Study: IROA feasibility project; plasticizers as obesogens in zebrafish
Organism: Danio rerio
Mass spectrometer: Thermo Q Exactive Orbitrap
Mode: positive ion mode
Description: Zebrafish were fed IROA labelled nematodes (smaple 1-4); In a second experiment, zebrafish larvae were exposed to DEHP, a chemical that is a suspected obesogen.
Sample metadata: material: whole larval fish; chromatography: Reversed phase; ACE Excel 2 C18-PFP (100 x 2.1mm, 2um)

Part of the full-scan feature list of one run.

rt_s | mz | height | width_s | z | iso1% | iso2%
1021 | 73.052 | 2.4e5 | 4 | - | - | -
1021 | 97.052 | 1.6e5 | 2 | - | - | -
1021 | 154.098 | 1.4e5 | 4 | - | - | -
1021 | 177.077 | 1.3e5 | 4 | - | - | -
1021 | 114.068 | 1.2e5 | 2 | - | - | -
1021 | 165.078 | 1.1e5 | 3 | - | - | -
1021 | 169.085 | 8.3e4 | 1 | - | - | -
1021 | 150.090 | 6.8e4 | 2 | - | - | -
1021 | 164.082 | 4.9e4 | 3 | - | - | -
1021 | 119.048 | 4.2e4 | 2 | - | - | -
1022 | 119.060 | 1.1e5 | 26 | - | - | -
1022 | 141.079 | 6.6e4 | 2 | - | - | -
1022 | 116.037 | 5.2e4 | 2 | - | - | -
1022 | 190.084 | 4.8e4 | 2 | - | - | -
1022 | 147.067 | 1.5e5 | 6 | - | - | -
1022 | 121.075 | 9.7e4 | 7 | - | - | -
1022 | 72.068 | 5.0e4 | 3 | - | - | -
1022 | 181.108 | 4.6e4 | 2 | - | - | -
1022 | 80.049 | 2.6e5 | 4 | - | - | -
1022 | 135.066 | 1.6e5 | 18 | - | - | -
1022 | 178.084 | 1.4e5 | 6 | - | - | -
1022 | 150.102 | 8.7e4 | 3 | - | - | -
1022 | 136.061 | 7.6e4 | 4 | - | - | -
1022 | 164.093 | 4.4e4 | 3 | - | - | -
1022 | 158.059 | 3.6e4 | 3 | - | - | -
1022 | 191.092 | 2.6e5 | 4 | - | - | -
1022 | 138.102 | 2.3e5 | 4 | - | - | -
1022 | 200.093 | 2.2e5 | 6 | - | - | -
1022 | 84.044 | 3.1e5 | 5 | - | - | -
1022 | 100.052 | 1.1e5 | 3 | - | - | -
1022 | 146.071 | 1.1e5 | 5 | - | - | -
1022 | 188.092 | 7.3e4 | 3 | - | - | -
1022 | 94.040 | 7.2e4 | 18 | - | - | -
1022 | 139.074 | 7.1e4 | 3 | - | - | -
1022 | 71.060 | 7.0e4 | 71 | - | - | -
1022 | 193.104 | 4.9e4 | 3 | - | - | -
1023 | 81.026 | 1.3e5 | 3 | - | - | -
1023 | 183.064 | 6.6e4 | 3 | - | - | -
1023 | 117.032 | 4.4e4 | 1 | - | - | -
1023 | 136.050 | 3.1e5 | 4 | - | - | -
1023 | 152.082 | 2.3e5 | 6 | - | - | -
1023 | 199.085 | 1.8e5 | 5 | - | - | -
1023 | 164.101 | 1.0e5 | 8 | - | - | -
1023 | 187.098 | 7.1e4 | 3 | - | - | -
1023 | 141.066 | 5.9e4 | 6 | - | - | -
1023 | 214.108 | 5.7e4 | 4 | - | - | -
1023 | 154.061 | 5.2e4 | 2 | - | - | -
1023 | 159.066 | 2.6e5 | 6 | - | - | -
1023 | 161.094 | 1.9e5 | 3 | - | - | -
1023 | 109.040 | 1.8e5 | 5 | - | - | -
1023 | 120.067 | 1.1e5 | 5 | - | - | -
1023 | 106.040 | 1.1e5 | 5 | - | - | -
1023 | 194.116 | 9.0e4 | 5 | - | - | -
1023 | 129.066 | 5.9e4 | 23 | - | - | -
1023 | 122.047 | 3.1e5 | 4 | - | - | -
1023 | 167.098 | 1.5e5 | 1 | - | - | -
1023 | 101.060 | 4.0e4 | 4 | - | - | -
1023 | 112.050 | 1.2e5 | 5 | - | - | -
1023 | 97.071 | 6.2e4 | 4 | - | - | -
1024 | 215.116 | 2.6e5 | 6 | - | - | -
1024 | 207.119 | 7.9e4 | 3 | - | - | -
1024 | 137.094 | 7.7e4 | 6 | - | - | -
1024 | 139.069 | 7.7e4 | 5 | - | - | -
1024 | 97.063 | 7.5e4 | 4 | - | - | -
1024 | 145.050 | 5.9e4 | 3 | - | - | -
1024 | 90.055 | 3.7e4 | 2 | - | - | -
1024 | 148.074 | 2.4e5 | 6 | - | - | -
1024 | 166.085 | 2.0e5 | 5 | - | - | -
1024 | 104.037 | 2.0e5 | 5 | - | - | -
1024 | 115.050 | 1.4e5 | 6 | - | - | -
1024 | 180.089 | 1.4e5 | 7 | - | - | -
1024 | 127.050 | 4.5e4 | 2 | - | - | -
1024 | 176.166 | 4.1e4 | 3 | - | - | -
1024 | 175.086 | 1.9e5 | 5 | - | - | -
1024 | 181.099 | 5.3e4 | 2 | - | - | -
1025 | 110.075 | 9.2e4 | 7 | - | - | -
1025 | 248.113 | 8.9e4 | 5 | - | - | -
1025 | 122.084 | 6.6e4 | 5 | - | - | -
1025 | 138.085 | 4.0e4 | 4 | - | - | -
1025 | 168.089 | 1.4e5 | 6 | - | - | -
1025 | 225.098 | 9.4e4 | 6 | - | - | -
1025 | 173.082 | 1.6e5 | 7 | - | - | -
1025 | 137.058 | 6.6e4 | 5 | - | - | -
1025 | 85.052 | 6.3e4 | 6 | - | - | -
1025 | 127.069 | 2.2e5 | 7 | - | - | -
1025 | 82.042 | 1.9e5 | 9 | - | - | -
1026 | 85.059 | 1.5e5 | 6 | - | - | -
1026 | 134.060 | 1.5e5 | 6 | - | - | -
1026 | 109.065 | 2.8e5 | 5 | - | - | -
1026 | 150.066 | 2.4e5 | 8 | - | - | -
1026 | 166.108 | 1.5e5 | 7 | - | - | -
1026 | 244.138 | 9.3e4 | 5 | - | - | -
1026 | 166.061 | 1.7e5 | 5 | - | - | -
1026 | 107.032 | 1.2e5 | 2 | - | - | -
1026 | 174.028 | 7.6e4 | 4 | - | - | -
1026 | 123.043 | 2.0e5 | 2 | - | - | -
1026 | 125.034 | 7.5e4 | 6 | - | - | -
1026 | 191.112 | 6.4e4 | 3 | - | - | -
1026 | 127.064 | 4.1e4 | 6 | - | - | -
1026 | 95.024 | 5.7e4 | 1 | - | - | -
1027 | 97.039 | 1.6e5 | 10 | - | - | -
1027 | 149.033 | 1.4e5 | 3 | - | - | -
1027 | 161.025 | 7.9e4 | 4 | - | - | -
1027 | 177.102 | 1.6e5 | 8 | - | - | -
1027 | 81.064 | 1.4e5 | 3 | - | - | -
1027 | 133.105 | 5.9e4 | 2 | - | - | -
1027 | 126.043 | 5.2e4 | 3 | - | - | -
1027 | 179.156 | 4.1e4 | 3 | - | - | -
1028 | 107.090 | 8.3e4 | 3 | - | - | -
1028 | 189.108 | 4.6e4 | 3 | - | - | -
1028 | 108.040 | 1.2e5 | 2 | - | - | -
1028 | 151.088 | 9.0e4 | 8 | - | - | -
1028 | 151.082 | 4.1e4 | 2 | - | - | -
1028 | 154.092 | 1.3e5 | 9 | - | - | -
1028 | 81.041 | 9.1e4 | 1 | - | - | -
1028 | 72.044 | 6.9e4 | 1 | - | - | -
1028 | 81.038 | 5.4e4 | 1 | - | - | -
1029 | 91.029 | 3.1e5 | 7 | - | - | -
1029 | 207.087 | 1.3e5 | 7 | - | - | -
1029 | 81.026 | 1.1e5 | 4 | - | - | -
1029 | 107.032 | 5.8e4 | 3 | - | - | -
1029 | 113.060 | 4.7e4 | 2 | - | - | -
1029 | 178.108 | 8.3e4 | 2 | - | - | -
1029 | 135.121 | 1.9e5 | 3 | - | - | -
1029 | 161.137 | 1.6e5 | 3 | - | - | -
1029 | 80.033 | 9.5e4 | 12 | - | - | -
1029 | 123.115 | 8.0e4 | 4 | - | - | -
1030 | 81.065 | 8.1e4 | 5 | - | - | -
1030 | 120.021 | 4.8e4 | 10 | - | - | -
1030 | 83.056 | 1.1e5 | 6 | - | - | -
1030 | 108.096 | 5.9e4 | 2 | - | - | -
1030 | 147.066 | 4.1e4 | 2 | - | - | -
1031 | 175.098 | 1.6e5 | 6 | - | - | -
1031 | 149.128 | 1.5e5 | 2 | - | - | -
1031 | 176.166 | 5.5e4 | 1 | - | - | -
1031 | 118.052 | 4.6e4 | 13 | - | - | -
1031 | 120.090 | 4.8e4 | 3 | - | - | -
1032 | 137.086 | 8.1e4 | 12 | - | - | -
1032 | 153.077 | 4.2e4 | 7 | - | - | -
1032 | 81.026 | 5.8e4 | 3 | - | - | -
1033 | 124.076 | 1.8e5 | 12 | - | - | -
1033 | 134.915 | 4.8e4 | 2 | - | - | -
1033 | 95.050 | 1.2e5 | 12 | - | - | -
1033 | 94.048 | 9.2e4 | 3 | - | - | -
1033 | 94.076 | 7.7e4 | 3 | - | - | -
1034 | 161.133 | 9.4e4 | 1 | - | - | -
1034 | 161.025 | 8.4e4 | 1 | - | - | -
1034 | 149.128 | 6.6e4 | 3 | - | - | -
1034 | 149.031 | 5.1e4 | 1 | - | - | -
1035 | 85.052 | 4.3e4 | 2 | - | - | -
1035 | 71.037 | 2.4e5 | 5 | - | - | -
1035 | 135.119 | 1.7e5 | 2 | - | - | -
1036 | 84.068 | 2.8e5 | 10 | - | - | -
1037 | 120.048 | 4.4e4 | 6 | - | - | -
1037 | 161.137 | 7.9e4 | 5 | - | - | -
1038 | 86.023 | 1.1e5 | 3 | - | - | -
1038 | 94.027 | 5.3e4 | 1 | - | - | -
1038 | 85.019 | 4.8e4 | 3 | - | - | -
1038 | 85.059 | 4.1e4 | 6 | - | - | -
1039 | 86.024 | 1.4e5 | 1 | - | - | -
1039 | 94.028 | 4.2e4 | 3 | - | - | -
1040 | 85.019 | 5.0e4 | 3 | - | - | -
1042 | 85.035 | 6.2e4 | 3 | - | - | -
1042 | 135.122 | 9.6e4 | 3 | - | - | -
1044 | 81.041 | 5.6e4 | 3 | - | - | -
1046 | 135.123 | 4.7e4 | 1 | - | - | -
1048 | 81.041 | 6.2e4 | 3 | - | - | -
